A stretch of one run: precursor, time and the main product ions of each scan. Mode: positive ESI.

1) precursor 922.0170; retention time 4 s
peaks = {
    922.0159: 100,
    789.9974: 6,
    301.1499: 5,
    679.2682: 3
}

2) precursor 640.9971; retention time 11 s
peaks = {
    602.0282: 100,
    601.9796: 32,
    603.0403: 20,
    317.8881: 17,
    582.0077: 16,
    332.0517: 16,
    311.9445: 15
}

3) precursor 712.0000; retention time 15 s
peaks = {
    201.9334: 100,
    185.9595: 56,
    149.9956: 55,
    285.9693: 32,
    165.9700: 29,
    242.9305: 25,
    296.0585: 24,
    203.9271: 23,
    305.9670: 23,
    122.9259: 20,
    376.9570: 19,
    232.9023: 19,
    360.9982: 18,
    258.8916: 17,
    250.8720: 15,
    190.9064: 15,
    301.9507: 15,
    187.9626: 15
}

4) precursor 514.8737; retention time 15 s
peaks = {
    185.9604: 100,
    201.9320: 73,
    214.0069: 43,
    229.9807: 40,
    245.9545: 34,
    112.9013: 33,
    169.9910: 31,
    376.9715: 21,
    149.9977: 21,
    187.9577: 20,
    210.8954: 19,
    296.0541: 17,
    165.9739: 15,
    134.0218: 15,
    360.9979: 14,
    114.8970: 13,
    203.9331: 13,
    227.9691: 12
}

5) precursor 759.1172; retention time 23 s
peaks = {
    622.0295: 100,
    121.0669: 44,
    623.0292: 14,
    138.0940: 9,
    540.0110: 4,
    122.0725: 4,
    558.0153: 3
}

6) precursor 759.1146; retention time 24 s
peaks = {
    622.0283: 100,
    121.0670: 33,
    623.0314: 14,
    138.0939: 9,
    621.8960: 5,
    540.0043: 4,
    122.0703: 3
}

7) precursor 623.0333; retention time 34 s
peaks = {
    540.0067: 100,
    623.0322: 95,
    477.9874: 41,
    558.0169: 38,
    393.9706: 27,
    475.9930: 26,
    455.9878: 23,
    413.9742: 15,
    541.0074: 14,
    415.9737: 13,
    331.9493: 11,
    351.9583: 9,
    289.9426: 9,
    457.9808: 6,
    269.9356: 6,
    395.9649: 6,
    373.9635: 6,
    329.9550: 6
}

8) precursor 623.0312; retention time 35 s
peaks = {
    540.0054: 100,
    623.0312: 96,
    477.9888: 38,
    558.0168: 31,
    393.9685: 23,
    475.9918: 23,
    455.9864: 21,
    413.9757: 16,
    415.9728: 14,
    331.9530: 12,
    541.0059: 12,
    351.9606: 10,
    289.9442: 9,
    457.9848: 6,
    373.9654: 6,
    353.9542: 6,
    287.9470: 5,
    478.9802: 5
}

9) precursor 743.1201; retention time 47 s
peaks = {
    622.0322: 100,
    124.0898: 26,
    105.0725: 17,
    623.0363: 16,
    122.0971: 13,
    621.9090: 6,
    621.7728: 5,
    624.0286: 5,
    212.0006: 4,
    499.9613: 4,
    539.9836: 4,
    102.0862: 4,
    561.9653: 3
}

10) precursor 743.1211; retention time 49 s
peaks = {
    622.0240: 100,
    105.0744: 39,
    122.0979: 21,
    623.0215: 15,
    124.0885: 14,
    540.0195: 6,
    123.1009: 5,
    393.9612: 4,
    644.0264: 4,
    558.0239: 4,
    95.0661: 4,
    557.9811: 3,
    167.9964: 3,
    389.9827: 3,
    539.9370: 3,
    664.0211: 3,
    524.9807: 3,
    643.9778: 3
}

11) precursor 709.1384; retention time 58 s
peaks = {
    622.0306: 100,
    621.9118: 11,
    623.0246: 10,
    540.0074: 6,
    258.1052: 3,
    248.9745: 3,
    450.9636: 3,
    575.0118: 3,
    624.0221: 3
}

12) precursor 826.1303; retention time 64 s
peaks = {
    622.0275: 100,
    188.0716: 65,
    205.0988: 21,
    623.0326: 21,
    189.0737: 14,
    621.9521: 12,
    146.0638: 8,
    205.0752: 7,
    393.9839: 4,
    621.8759: 4,
    621.8010: 3,
    276.0743: 3,
    540.0152: 3,
    206.1080: 3,
    249.0684: 3,
    592.9540: 3
}

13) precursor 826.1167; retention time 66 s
peaks = {
    622.0278: 100,
    188.0718: 43,
    205.0956: 16,
    623.0483: 13,
    189.0729: 10,
    623.0216: 9,
    644.0237: 6,
    621.8989: 6,
    624.0245: 5,
    746.9708: 5,
    429.9160: 5,
    146.0356: 4,
    518.9498: 4,
    539.9372: 4,
    146.0670: 4,
    205.0500: 4,
    643.9866: 4,
    664.9681: 4
}

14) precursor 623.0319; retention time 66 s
peaks = {
    540.0057: 100,
    623.0314: 91,
    477.9892: 41,
    558.0158: 35,
    475.9923: 25,
    393.9688: 23,
    455.9878: 21,
    413.9764: 16,
    415.9714: 15,
    541.0105: 12,
    331.9534: 12,
    351.9607: 8,
    457.9794: 8,
    289.9410: 7,
    269.9346: 6,
    125.9947: 5,
    287.9481: 5,
    478.9932: 5
}

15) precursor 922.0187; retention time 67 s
peaks = {
    922.0071: 100,
    643.9834: 5,
    301.2001: 5,
    304.0767: 4
}

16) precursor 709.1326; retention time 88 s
peaks = {
    622.0281: 100,
    623.0275: 15,
    539.9957: 12,
    621.8827: 7,
    601.9893: 6,
    393.9605: 5,
    705.9926: 5,
    483.5096: 5,
    507.9796: 4,
    511.9119: 4,
    436.0748: 4,
    497.0000: 3,
    547.1122: 3,
    513.9487: 3
}

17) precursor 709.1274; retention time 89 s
peaks = {
    622.0327: 100,
    622.9975: 15,
    539.9835: 12,
    623.0370: 11,
    621.8829: 9,
    558.0064: 9,
    475.9594: 5,
    706.9949: 5,
    302.0668: 4,
    361.9740: 4,
    124.9660: 4,
    622.9023: 4,
    111.0156: 4,
    621.8307: 4
}

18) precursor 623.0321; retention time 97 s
peaks = {
    540.0063: 100,
    623.0319: 94,
    477.9894: 40,
    558.0175: 35,
    393.9701: 24,
    475.9941: 24,
    455.9873: 22,
    415.9721: 17,
    331.9521: 14,
    413.9756: 13,
    541.0137: 12,
    351.9586: 9,
    289.9424: 9,
    395.9656: 6,
    353.9568: 6,
    478.9848: 5,
    457.9822: 5,
    373.9663: 5
}

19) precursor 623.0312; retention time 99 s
peaks = {
    540.0055: 100,
    623.0313: 96,
    477.9890: 38,
    558.0159: 34,
    475.9971: 24,
    393.9709: 21,
    455.9873: 18,
    415.9713: 15,
    413.9766: 14,
    331.9539: 12,
    541.0126: 11,
    351.9597: 9,
    289.9436: 9,
    457.9830: 7,
    290.9274: 5,
    269.9387: 5,
    287.9460: 5,
    353.9541: 5
}

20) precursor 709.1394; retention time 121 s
peaks = {
    622.0314: 100,
    623.0370: 23,
    705.9853: 12,
    558.0132: 8,
    539.9764: 7,
    602.0085: 7,
    705.9069: 6,
    136.0776: 6,
    457.0554: 6,
    624.0233: 5,
    419.2216: 5,
    393.9779: 5
}

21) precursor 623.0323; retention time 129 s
peaks = {
    540.0042: 100,
    623.0319: 95,
    477.9900: 42,
    558.0162: 34,
    393.9711: 26,
    475.9922: 24,
    455.9879: 21,
    413.9766: 18,
    331.9510: 14,
    415.9725: 14,
    541.0081: 14,
    457.9797: 8,
    351.9590: 8,
    289.9434: 7,
    373.9647: 5,
    287.9477: 5,
    269.9351: 5,
    290.9247: 5
}

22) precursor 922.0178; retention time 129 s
peaks = {
    922.0151: 100
}

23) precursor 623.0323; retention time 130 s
peaks = {
    540.0057: 100,
    623.0309: 88,
    477.9897: 37,
    558.0169: 32,
    393.9696: 21,
    475.9932: 21,
    455.9872: 20,
    413.9777: 14,
    415.9720: 14,
    331.9532: 12,
    541.0076: 12,
    351.9576: 9,
    289.9414: 7,
    457.9851: 5,
    478.9901: 5,
    287.9470: 5,
    290.9279: 5,
    353.9579: 5
}

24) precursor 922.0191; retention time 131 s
peaks = {
    922.0165: 100,
    677.9744: 5,
    270.1425: 5,
    577.5491: 5
}

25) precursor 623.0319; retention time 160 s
peaks = {
    623.0325: 100,
    540.0065: 100,
    477.9884: 35,
    558.0177: 31,
    475.9925: 24,
    393.9695: 22,
    455.9880: 21,
    415.9722: 15,
    413.9780: 14,
    541.0099: 13,
    331.9545: 13,
    351.9603: 8,
    457.9818: 7,
    289.9431: 6,
    478.9896: 6,
    395.9679: 5,
    353.9554: 5,
    269.9370: 5
}

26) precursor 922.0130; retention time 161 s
peaks = {
    922.0234: 100,
    301.0707: 84,
    302.0744: 26,
    301.0195: 12,
    303.0788: 7,
    303.0287: 5,
    493.2013: 4,
    301.9783: 4,
    301.1521: 4,
    135.0049: 4
}

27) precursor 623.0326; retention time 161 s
peaks = {
    540.0053: 100,
    623.0312: 88,
    477.9877: 40,
    558.0161: 33,
    393.9701: 23,
    475.9923: 22,
    455.9904: 20,
    413.9772: 15,
    415.9727: 14,
    541.0076: 12,
    331.9520: 11,
    351.9588: 9,
    289.9425: 7,
    457.9862: 6,
    478.9832: 6,
    353.9565: 5,
    287.9445: 5,
    269.9352: 5
}

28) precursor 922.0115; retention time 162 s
peaks = {
    922.0044: 100,
    301.0726: 61,
    302.0855: 11,
    302.0683: 10,
    622.0240: 7,
    301.0022: 6,
    364.2211: 6,
    296.9675: 6,
    204.0754: 5,
    302.7881: 5,
    323.0446: 5,
    677.9639: 5
}

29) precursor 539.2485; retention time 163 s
peaks = {
    363.2144: 100,
    364.2170: 27,
    309.1833: 20,
    175.1101: 13,
    327.1928: 12,
    189.0908: 9,
    137.0597: 9,
    267.1696: 9,
    283.1598: 8,
    149.0949: 6,
    227.1453: 6,
    159.1072: 6,
    259.1696: 6,
    310.1847: 6,
    157.1172: 6,
    249.1469: 6,
    405.2064: 6,
    157.0812: 5
}

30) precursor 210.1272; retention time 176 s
peaks = {
    210.1289: 100,
    120.0854: 24,
    121.0871: 6,
    200.1118: 5,
    120.0609: 5,
    106.0635: 3,
    135.0755: 3,
    138.1104: 3,
    155.0866: 3,
    208.1205: 3,
    182.0932: 3,
    98.0506: 2,
    169.0575: 2,
    133.0737: 2,
    205.9209: 2,
    139.0892: 2,
    195.0683: 2,
    208.0958: 2
}

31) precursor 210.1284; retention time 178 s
peaks = {
    210.1283: 100,
    120.0808: 21,
    103.0563: 7,
    154.0709: 5,
    182.0917: 5,
    102.0269: 4,
    194.0957: 4,
    138.0609: 4,
    121.0836: 4,
    167.0697: 4,
    168.0844: 4,
    149.0563: 3,
    131.0338: 3,
    184.1132: 3,
    175.0065: 3,
    140.0540: 3,
    165.1016: 3
}

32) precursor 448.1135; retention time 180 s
peaks = {
    148.0063: 100,
    305.0868: 53,
    283.1083: 39,
    255.1136: 35,
    241.1038: 18,
    306.0957: 18,
    323.0954: 17,
    412.0840: 13,
    304.1114: 13,
    150.0048: 11,
    284.1015: 9,
    346.1199: 8,
    307.0898: 7,
    171.1193: 7,
    431.1140: 7,
    225.1677: 6,
    284.0720: 6,
    374.1929: 6
}

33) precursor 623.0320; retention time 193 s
peaks = {
    540.0060: 100,
    623.0311: 95,
    477.9897: 38,
    558.0157: 34,
    475.9928: 23,
    393.9686: 22,
    455.9847: 21,
    413.9742: 15,
    415.9702: 13,
    541.0093: 12,
    331.9536: 11,
    351.9581: 9,
    457.9821: 8,
    289.9441: 7,
    287.9464: 6,
    353.9561: 5,
    269.9381: 5,
    291.9358: 5
}

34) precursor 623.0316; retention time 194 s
peaks = {
    540.0051: 100,
    623.0320: 95,
    477.9897: 38,
    558.0154: 36,
    475.9923: 26,
    393.9685: 23,
    455.9863: 18,
    415.9728: 17,
    413.9773: 16,
    331.9528: 14,
    541.0100: 13,
    351.9584: 11,
    457.9836: 8,
    289.9424: 7,
    290.9271: 6,
    329.9577: 6,
    311.9476: 6,
    291.9383: 5
}

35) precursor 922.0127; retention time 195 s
peaks = {
    922.0040: 100,
    452.0930: 11,
    484.1083: 10,
    485.0925: 7,
    452.0494: 7,
    453.1038: 6,
    713.8818: 5,
    789.9677: 5
}

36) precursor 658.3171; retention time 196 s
peaks = {
    578.3594: 100,
    579.3625: 36,
    580.3625: 13,
    622.0290: 9,
    578.2424: 8,
    220.1956: 6,
    579.2690: 5,
    576.3588: 5,
    453.3415: 5,
    116.0694: 4,
    387.2102: 4,
    141.1071: 4,
    454.3487: 4,
    147.9876: 4,
    577.3505: 4,
    302.1213: 3,
    576.3176: 3,
    221.1277: 3
}

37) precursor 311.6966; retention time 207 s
peaks = {
    126.0246: 100,
    108.0145: 11,
    266.1878: 6,
    128.0170: 4,
    214.1560: 4,
    95.0853: 4,
    183.1145: 3,
    183.1420: 3
}

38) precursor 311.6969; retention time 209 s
peaks = {
    126.0238: 100,
    108.0146: 14,
    189.1505: 5,
    128.0185: 4,
    172.1122: 4,
    183.1222: 4,
    307.2109: 3,
    127.0241: 3,
    121.1052: 3,
    266.1890: 3
}

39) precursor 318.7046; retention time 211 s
peaks = {
    126.0244: 100,
    108.0155: 8,
    255.1082: 7,
    256.0935: 6,
    302.0989: 5,
    221.2069: 5,
    128.0197: 4,
    127.0242: 4
}

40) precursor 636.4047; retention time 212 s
peaks = {
    636.4038: 100,
    511.3877: 6,
    455.3622: 6,
    618.4023: 4,
    467.3987: 3,
    619.3922: 2,
    468.4059: 1,
    456.3719: 1,
    512.3782: 1,
    620.4027: 1,
    493.3881: 1,
    551.3032: 1,
    457.3708: 1
}

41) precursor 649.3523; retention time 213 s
peaks = {
    649.3522: 100,
    636.4047: 20,
    524.3428: 9,
    468.3086: 9,
    480.3419: 7,
    637.4160: 6,
    631.3329: 5,
    234.1448: 3,
    469.3142: 3,
    468.2754: 3,
    633.3535: 2,
    622.3893: 2,
    107.0894: 2,
    525.3437: 2,
    455.3682: 2,
    534.3016: 2,
    632.3484: 2,
    187.1079: 2
}

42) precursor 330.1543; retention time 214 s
peaks = {
    126.0246: 100,
    178.0578: 25,
    108.0134: 14,
    244.0967: 14,
    147.1162: 10,
    145.1054: 10,
    209.1399: 10,
    308.2392: 9,
    307.2353: 9,
    159.1064: 8,
    263.2345: 7,
    228.0668: 7,
    133.1058: 6,
    211.1469: 6,
    249.1638: 5,
    149.0613: 5,
    173.1391: 5,
    328.0745: 5
}

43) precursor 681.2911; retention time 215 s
peaks = {
    622.0287: 100,
    500.3041: 49,
    556.3351: 41,
    512.2851: 35,
    556.2693: 32,
    512.3456: 31,
    663.3173: 27,
    663.2685: 23,
    664.3625: 19,
    557.3438: 17,
    513.2621: 17,
    500.2444: 17,
    661.3154: 16,
    513.3542: 15,
    557.2738: 14,
    679.3203: 14,
    538.3002: 14,
    539.2380: 14
}

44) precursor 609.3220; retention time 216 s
peaks = {
    609.3185: 100,
    484.3104: 18,
    428.2792: 16,
    410.2700: 12,
    591.3011: 11,
    440.3113: 10,
    466.2998: 10,
    126.0245: 9,
    422.3038: 7,
    128.0730: 7,
    592.3192: 6,
    448.2868: 6,
    194.1220: 6,
    593.3092: 5,
    467.2984: 5,
    211.1443: 4,
    441.3221: 4,
    429.2806: 4
}

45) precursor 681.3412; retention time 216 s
peaks = {
    681.3462: 100,
    622.0367: 57,
    663.3363: 20,
    500.2880: 10,
    623.0291: 10,
    556.3029: 9,
    663.2786: 8,
    482.2877: 8,
    501.3110: 8,
    512.3146: 8,
    206.9795: 7,
    605.3586: 6,
    253.1802: 6,
    538.3193: 6,
    637.2881: 6,
    125.9928: 6,
    539.9614: 6,
    604.2218: 6
}

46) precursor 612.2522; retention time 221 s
peaks = {
    255.2096: 100,
    253.1948: 52,
    460.2553: 42,
    196.0284: 38,
    335.2359: 37,
    478.2613: 36,
    148.0061: 34,
    126.0242: 28,
    461.2638: 20,
    253.1659: 18,
    256.2083: 18,
    254.1958: 17,
    540.2650: 17,
    208.0614: 16,
    227.1367: 15,
    224.0599: 15,
    336.2393: 13,
    609.3245: 13
}

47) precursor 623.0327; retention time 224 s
peaks = {
    540.0057: 100,
    623.0316: 88,
    477.9889: 40,
    558.0172: 33,
    393.9697: 24,
    455.9868: 20,
    475.9927: 20,
    413.9759: 15,
    415.9725: 12,
    331.9513: 12,
    541.0052: 11,
    351.9583: 8,
    457.9836: 8,
    289.9380: 8,
    478.9902: 5,
    395.9657: 4,
    287.9473: 4,
    291.9356: 4
}

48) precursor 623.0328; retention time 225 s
peaks = {
    540.0052: 100,
    623.0320: 84,
    477.9883: 37,
    558.0154: 33,
    475.9940: 22,
    393.9699: 22,
    455.9866: 19,
    413.9785: 15,
    331.9533: 13,
    415.9693: 12,
    541.0074: 10,
    351.9597: 8,
    457.9875: 8,
    289.9431: 7,
    353.9597: 5,
    287.9478: 5,
    478.9847: 5,
    559.0148: 5
}

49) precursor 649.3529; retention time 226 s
peaks = {
    649.3558: 100,
    486.3956: 18,
    468.3062: 13,
    631.3472: 13,
    525.3491: 11,
    236.0658: 9,
    516.2552: 9,
    480.3418: 8,
    647.3053: 7,
    469.3535: 7,
    621.9604: 7,
    469.3012: 6,
    148.0088: 6,
    526.3500: 6,
    197.1654: 6,
    251.1775: 6,
    632.3358: 5,
    126.0218: 5
}

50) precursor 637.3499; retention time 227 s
peaks = {
    637.3513: 100,
    456.3089: 13,
    619.3405: 9,
    468.3398: 8,
    512.3375: 7,
    635.3381: 7,
    542.2411: 6,
    457.3063: 6,
    536.2310: 6,
    253.1895: 5,
    502.3017: 5,
    217.1163: 5,
    511.3096: 5,
    199.1538: 5,
    602.0348: 5,
    559.3130: 5,
    212.0001: 4,
    367.1393: 4
}

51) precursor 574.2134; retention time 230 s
peaks = {
    209.1328: 100,
    476.2461: 56,
    333.2184: 50,
    351.2306: 41,
    126.0243: 39,
    335.2367: 28,
    208.0657: 21,
    477.2498: 20,
    157.1023: 20,
    227.1440: 19,
    334.2242: 16,
    210.1386: 15,
    197.1336: 14,
    352.2326: 13,
    199.1488: 13,
    460.2475: 12,
    315.2121: 12,
    317.2239: 12
}

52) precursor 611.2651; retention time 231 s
peaks = {
    462.2650: 100,
    460.2508: 29,
    337.2498: 27,
    463.2700: 24,
    480.2770: 15,
    335.2363: 12,
    227.1428: 11,
    498.2853: 9,
    319.2371: 9,
    208.0629: 8,
    532.1957: 8,
    157.1014: 8,
    126.0248: 8,
    461.2562: 8,
    336.2390: 7,
    478.2694: 6,
    199.1472: 6,
    317.2263: 6
}

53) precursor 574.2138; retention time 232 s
peaks = {
    209.1339: 100,
    476.2461: 42,
    351.2315: 41,
    333.2209: 41,
    126.0238: 40,
    208.0632: 32,
    335.2369: 29,
    227.1433: 27,
    157.1032: 23,
    210.1386: 19,
    477.2459: 19,
    317.2266: 18,
    197.1356: 18,
    337.2516: 17,
    462.2687: 15,
    460.2504: 15,
    211.1495: 14,
    334.2209: 13
}

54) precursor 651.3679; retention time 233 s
peaks = {
    651.3663: 100,
    470.3324: 12,
    633.3647: 10,
    649.3474: 8,
    526.3585: 7,
    633.3248: 6,
    518.2232: 6,
    634.3523: 6,
    516.1928: 5,
    526.2737: 4,
    482.3681: 4,
    536.2405: 4,
    462.2672: 4,
    126.0299: 4,
    527.3543: 4,
    526.3132: 4,
    471.3324: 4,
    554.2275: 3
}

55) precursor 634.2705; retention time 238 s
peaks = {
    267.1739: 100,
    534.2838: 90,
    126.0230: 79,
    251.1781: 63,
    249.1618: 46,
    516.2764: 44,
    209.1330: 42,
    409.2708: 38,
    535.2964: 37,
    236.0617: 37,
    391.2617: 35,
    335.2409: 32,
    268.1697: 30,
    517.2840: 29,
    363.2722: 27,
    265.1604: 27,
    518.2859: 25,
    143.0887: 21
}

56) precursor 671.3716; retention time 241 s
peaks = {
    671.3713: 100,
    546.3594: 9,
    490.3309: 8,
    653.3654: 5,
    502.3668: 4,
    491.3320: 2,
    547.3613: 2,
    654.3610: 1,
    528.3560: 1,
    502.3165: 1,
    520.3132: 1,
    503.3672: 1,
    490.2456: 1,
    121.0703: 1,
    190.1241: 1,
    545.3670: 1,
    256.1749: 1,
    472.3185: 1
}

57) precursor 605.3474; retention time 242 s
peaks = {
    251.1797: 100,
    264.0916: 91,
    516.2739: 83,
    126.0241: 82,
    518.2945: 72,
    498.2637: 71,
    250.0738: 69,
    391.2610: 47,
    534.3016: 46,
    253.1933: 46,
    249.1679: 42,
    317.2253: 40,
    534.2675: 40,
    536.3112: 36,
    373.2557: 30,
    517.2790: 28,
    236.0606: 28,
    500.2946: 28
}

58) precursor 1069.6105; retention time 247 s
peaks = {
    518.2924: 100,
    500.2814: 33,
    519.2943: 29,
    462.2666: 25,
    554.3129: 14,
    251.1804: 14,
    501.2889: 12,
    480.2753: 12,
    534.2859: 11,
    536.3015: 11,
    520.2939: 10,
    552.2968: 9,
    498.2885: 9,
    375.2650: 8,
    126.0243: 8,
    463.2676: 7,
    555.3163: 6,
    264.0901: 6
}

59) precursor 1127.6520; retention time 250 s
peaks = {
    520.3066: 100,
    556.3289: 59,
    518.2918: 45,
    538.3188: 40,
    502.2975: 35,
    574.3383: 32,
    521.3091: 31,
    557.3336: 19,
    519.2955: 15,
    539.3212: 13,
    503.2999: 12,
    500.2816: 11,
    575.3427: 11,
    522.3110: 10,
    554.3148: 8,
    536.3008: 6,
    558.3306: 6,
    540.3184: 4
}

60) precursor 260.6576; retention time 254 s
peaks = {
    126.0243: 100,
    227.1804: 25,
    145.1028: 21,
    199.1501: 21,
    108.0162: 20,
    107.0915: 19,
    105.0725: 16,
    213.1675: 16,
    171.1185: 16,
    253.1927: 16,
    147.1163: 16,
    173.1321: 13,
    225.1666: 13,
    239.1824: 13,
    185.1350: 13,
    133.1016: 12,
    159.1165: 11,
    211.1412: 10
}

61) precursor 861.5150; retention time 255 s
peaks = {
    520.3080: 100,
    556.3293: 53,
    538.3195: 44,
    502.2975: 41,
    521.3113: 35,
    574.3378: 25,
    557.3318: 18,
    503.3002: 15,
    539.3215: 14,
    522.3109: 11,
    575.3435: 10,
    558.3287: 7,
    253.1955: 5,
    596.3221: 5,
    540.3190: 5,
    576.3405: 5,
    504.2987: 4,
    236.0574: 4
}

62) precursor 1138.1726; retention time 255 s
peaks = {
    574.3387: 100,
    556.3300: 97,
    520.3082: 65,
    538.3195: 49,
    557.3347: 35,
    575.3421: 35,
    521.3143: 21,
    518.2924: 20,
    502.2973: 17,
    539.3240: 17,
    576.3381: 13,
    558.3301: 12,
    554.3139: 12,
    519.2964: 8,
    522.3079: 7,
    1127.6561: 7,
    536.3032: 6,
    540.3174: 5
}

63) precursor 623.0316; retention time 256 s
peaks = {
    540.0051: 100,
    623.0313: 97,
    477.9886: 40,
    558.0176: 34,
    475.9929: 24,
    393.9680: 23,
    455.9876: 20,
    413.9774: 15,
    415.9724: 14,
    541.0106: 12,
    331.9532: 11,
    351.9579: 8,
    289.9431: 7,
    457.9825: 6,
    287.9478: 5,
    395.9655: 5,
    559.0217: 5,
    353.9531: 4
}

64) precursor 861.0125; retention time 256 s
peaks = {
    520.3069: 100,
    556.3278: 58,
    538.3185: 51,
    502.2969: 42,
    521.3116: 36,
    574.3389: 31,
    557.3331: 20,
    539.3226: 16,
    503.2990: 14,
    575.3424: 11,
    522.3091: 10,
    558.3275: 6,
    596.3243: 6,
    540.3191: 5,
    504.3019: 4,
    253.1931: 4,
    377.2790: 3,
    236.0598: 3
}

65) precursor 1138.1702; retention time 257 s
peaks = {
    574.3407: 100,
    556.3294: 99,
    520.3088: 66,
    538.3187: 45,
    575.3448: 35,
    557.3339: 33,
    518.2936: 23,
    521.3130: 19,
    502.2948: 16,
    554.3141: 16,
    539.3198: 14,
    558.3304: 10,
    576.3415: 10,
    519.2978: 7,
    536.3045: 7,
    1127.6547: 6,
    522.3091: 6,
    540.3202: 6
}

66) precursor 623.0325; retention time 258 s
peaks = {
    540.0055: 100,
    623.0314: 90,
    477.9893: 39,
    558.0186: 33,
    475.9938: 22,
    393.9697: 21,
    455.9857: 20,
    413.9771: 16,
    415.9729: 13,
    541.0090: 12,
    331.9526: 12,
    351.9581: 8,
    457.9816: 6,
    289.9430: 6,
    353.9541: 5,
    290.9256: 5,
    291.9395: 5,
    478.9841: 4
}

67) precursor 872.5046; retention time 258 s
peaks = {
    596.3244: 100,
    520.3084: 74,
    597.3262: 35,
    556.3318: 33,
    538.3195: 28,
    502.2979: 28,
    521.3116: 27,
    578.3124: 21,
    574.3411: 14,
    557.3313: 11,
    560.2990: 11,
    598.3264: 11,
    503.3044: 10,
    539.3224: 9,
    579.3184: 9,
    522.3115: 7,
    575.3383: 5,
    253.1978: 5
}

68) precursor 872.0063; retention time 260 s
peaks = {
    596.3223: 100,
    520.3082: 74,
    556.3287: 30,
    597.3251: 29,
    538.3184: 27,
    502.2961: 27,
    521.3115: 25,
    578.3113: 24,
    574.3376: 17,
    598.3290: 12,
    557.3352: 11,
    560.3013: 9,
    539.3240: 9,
    503.3011: 9,
    579.3177: 8,
    575.3347: 6,
    522.3163: 6,
    253.1936: 5
}

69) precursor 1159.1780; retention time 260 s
peaks = {
    596.3230: 100,
    574.3386: 97,
    556.3273: 87,
    520.3062: 44,
    538.3188: 37,
    597.3283: 32,
    557.3333: 26,
    575.3455: 21,
    1147.6864: 20,
    521.3123: 15,
    598.3279: 11,
    539.3228: 11,
    502.2973: 11,
    1148.6866: 9,
    578.3162: 8,
    558.3362: 7,
    576.3412: 6,
    591.3641: 6
}

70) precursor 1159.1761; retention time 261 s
peaks = {
    574.3386: 100,
    596.3240: 88,
    556.3305: 79,
    520.3081: 47,
    538.3206: 41,
    597.3273: 28,
    575.3461: 27,
    557.3328: 22,
    1147.6837: 19,
    521.3107: 14,
    502.2962: 13,
    576.3405: 10,
    598.3243: 10,
    591.3630: 9,
    539.3288: 9,
    1148.6827: 8,
    578.3168: 8,
    558.3312: 8
}

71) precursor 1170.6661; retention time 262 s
peaks = {
    596.3229: 100,
    597.3279: 31,
    520.3075: 26,
    556.3291: 21,
    578.3098: 20,
    521.3111: 14,
    574.3401: 12,
    538.3170: 12,
    598.3242: 11,
    557.3347: 11,
    575.3421: 9,
    502.2996: 9,
    579.3109: 8,
    558.3313: 6,
    576.3417: 6,
    522.3077: 6,
    560.3038: 6,
    539.3180: 5
}

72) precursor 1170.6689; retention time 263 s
peaks = {
    596.3231: 100,
    597.3283: 35,
    520.3101: 27,
    578.3135: 23,
    556.3292: 21,
    521.3101: 16,
    574.3413: 15,
    598.3253: 13,
    557.3350: 12,
    538.3155: 11,
    502.2953: 10,
    560.3021: 9,
    575.3482: 8,
    539.3200: 8,
    579.3129: 7,
    558.3351: 7,
    522.3106: 6,
    576.3402: 5
}

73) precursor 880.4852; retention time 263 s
peaks = {
    520.3071: 100,
    596.3209: 63,
    556.3329: 47,
    502.2975: 42,
    538.3152: 37,
    521.3135: 33,
    574.3441: 23,
    597.3333: 22,
    612.2906: 17,
    578.3067: 16,
    557.3278: 16,
    539.3241: 14,
    522.3027: 13,
    618.3182: 11,
    558.2615: 11,
    575.3405: 11,
    503.2996: 10,
    236.0604: 8
}

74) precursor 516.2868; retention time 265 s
peaks = {
    126.0232: 100,
    255.2108: 93,
    337.2514: 61,
    257.2248: 56,
    462.2651: 54,
    157.1041: 54,
    209.1330: 51,
    251.1761: 51,
    317.2197: 49,
    196.0244: 33,
    173.1340: 32,
    480.2790: 31,
    319.2471: 31,
    249.1645: 29,
    227.1421: 29,
    211.1440: 29,
    213.1618: 29,
    169.1001: 29
}

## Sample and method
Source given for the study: animalia
Acquired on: maXis
Preparation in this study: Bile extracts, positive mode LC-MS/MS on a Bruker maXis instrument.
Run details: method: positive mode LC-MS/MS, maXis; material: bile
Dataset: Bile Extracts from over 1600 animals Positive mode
